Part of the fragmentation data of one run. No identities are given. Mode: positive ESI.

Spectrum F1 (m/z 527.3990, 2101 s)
peaks = {
    527.401: 999,
    327.202: 616,
    421.245: 581,
    459.284: 561,
    503.329: 561,
    525.311: 467,
    133.088: 412,
    481.260: 398,
    271.142: 373,
    524.621: 333,
    457.266: 288,
    259.109: 273,
    97.101: 259,
    255.141: 259,
    377.237: 249,
    485.371: 249,
    340.199: 244,
    372.247: 244
}

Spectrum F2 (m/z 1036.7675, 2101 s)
peaks = {
    1036.771: 999,
    697.958: 32,
    451.220: 29,
    133.111: 23,
    111.109: 20,
    679.656: 20,
    147.103: 19,
    734.193: 18,
    827.872: 18,
    963.617: 18,
    109.054: 17,
    556.406: 17,
    117.093: 16,
    737.557: 15,
    509.370: 15,
    1020.730: 14,
    1034.709: 14,
    844.488: 13
}

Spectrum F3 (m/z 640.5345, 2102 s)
peaks = {
    640.531: 999,
    329.302: 112,
    301.271: 105,
    285.276: 64,
    359.315: 39,
    330.316: 36,
    435.370: 31,
    302.272: 29,
    299.286: 26,
    623.521: 25,
    117.087: 23,
    417.350: 22,
    279.179: 21,
    475.398: 18,
    476.384: 17,
    493.402: 14,
    436.364: 12,
    286.300: 11
}

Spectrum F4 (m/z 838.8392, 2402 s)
peaks = {
    430.912: 999,
    431.919: 333,
    432.911: 116,
    566.888: 24,
    471.946: 21,
    295.946: 21,
    725.229: 15,
    294.936: 13,
    359.181: 13,
    642.150: 13,
    158.987: 13,
    256.803: 13,
    652.671: 13,
    703.845: 13,
    317.210: 12,
    497.365: 12,
    570.206: 11,
    576.714: 11
}

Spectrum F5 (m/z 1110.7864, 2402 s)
peaks = {
    430.912: 999,
    838.840: 431,
    566.890: 314,
    702.867: 240,
    158.964: 134,
    839.850: 75,
    431.915: 56,
    974.816: 47,
    703.868: 33,
    567.899: 23,
    294.936: 21,
    471.936: 17,
    840.842: 16,
    432.932: 13,
    1110.795: 13,
    430.671: 12,
    568.882: 11
}

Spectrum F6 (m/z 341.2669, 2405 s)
peaks = {
    341.266: 999,
    301.142: 128,
    302.144: 44,
    339.130: 40,
    339.272: 34,
    283.216: 27,
    128.054: 20,
    276.005: 15,
    325.377: 7,
    300.996: 6,
    301.754: 5
}

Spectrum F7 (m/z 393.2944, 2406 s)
peaks = {
    393.297: 999,
    391.349: 132,
    301.137: 99,
    257.149: 75,
    316.009: 58,
    391.167: 50,
    389.314: 47,
    281.036: 44,
    281.153: 41
}

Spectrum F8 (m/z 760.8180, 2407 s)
peaks = {
    352.896: 999,
    430.912: 467,
    758.218: 280,
    759.221: 243,
    488.868: 174,
    505.118: 157,
    299.058: 156,
    503.087: 133,
    354.896: 121,
    300.065: 113,
    359.025: 98,
    431.932: 87,
    429.107: 84,
    624.854: 82,
    504.107: 79,
    708.822: 67,
    281.055: 64,
    294.926: 63
}

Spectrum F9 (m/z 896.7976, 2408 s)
peaks = {
    430.919: 999,
    626.858: 361,
    354.891: 241,
    514.923: 230,
    354.047: 225,
    612.873: 214,
    431.901: 194,
    494.041: 183,
    702.999: 173,
    568.816: 167,
    493.069: 162,
    569.933: 152,
    656.177: 152,
    377.985: 141,
    479.717: 136,
    396.931: 131,
    628.890: 120,
    528.480: 115
}

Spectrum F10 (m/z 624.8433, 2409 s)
peaks = {
    352.887: 999,
    453.248: 307,
    396.315: 271,
    544.766: 251,
    412.910: 241,
    159.020: 230,
    369.067: 230,
    416.812: 220,
    550.929: 215,
    621.437: 210,
    298.007: 205,
    315.163: 205,
    349.038: 200,
    430.909: 195,
    354.928: 190,
    172.102: 184,
    270.039: 179,
    322.232: 179
}

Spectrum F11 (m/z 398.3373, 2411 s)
peaks = {
    398.338: 999,
    98.096: 250,
    105.064: 61,
    396.329: 58,
    126.115: 57,
    130.057: 54,
    357.144: 52,
    278.142: 48,
    120.088: 38,
    267.125: 37,
    383.139: 37,
    110.093: 36,
    127.127: 36,
    127.970: 36,
    117.074: 35,
    388.028: 21,
    383.714: 19,
    379.203: 17
}

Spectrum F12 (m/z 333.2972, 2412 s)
peaks = {
    98.982: 999,
    95.078: 950,
    126.116: 629,
    319.284: 592,
    93.066: 567,
    111.108: 555,
    135.116: 555,
    331.188: 469,
    289.198: 432,
    310.961: 407,
    109.090: 383,
    331.317: 136,
    91.053: 86
}

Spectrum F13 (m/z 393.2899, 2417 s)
peaks = {
    393.291: 999,
    369.770: 102,
    350.983: 100,
    288.954: 97,
    116.967: 95,
    195.116: 90,
    253.039: 87,
    278.936: 85,
    300.160: 75,
    89.059: 73,
    122.029: 61,
    310.146: 61,
    302.158: 58,
    355.269: 58,
    133.086: 56,
    346.154: 34,
    390.992: 34,
    377.318: 29
}

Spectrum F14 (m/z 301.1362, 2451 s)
peaks = {
    270.075: 999,
    131.971: 540,
    94.033: 500,
    288.064: 489,
    255.108: 469,
    119.078: 377,
    280.954: 285,
    269.823: 133,
    66.981: 71
}

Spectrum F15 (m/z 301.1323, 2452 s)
peaks = {
    270.074: 999,
    95.086: 909,
    109.096: 909,
    299.190: 763,
    123.002: 690,
    283.257: 618,
    281.229: 490,
    287.978: 382,
    119.098: 218,
    118.952: 109
}

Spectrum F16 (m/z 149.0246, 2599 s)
peaks = {
    121.028: 999,
    105.065: 411,
    83.547: 266,
    95.720: 200
}

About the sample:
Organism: Bacteria (unidentified marine isolate)
MS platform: micrOTOF-Q II
Insecticidal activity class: C
Medium: A1 liquid medium
Extract: ethyl acetate
Method: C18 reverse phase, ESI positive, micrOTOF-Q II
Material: bacterial culture extract
Data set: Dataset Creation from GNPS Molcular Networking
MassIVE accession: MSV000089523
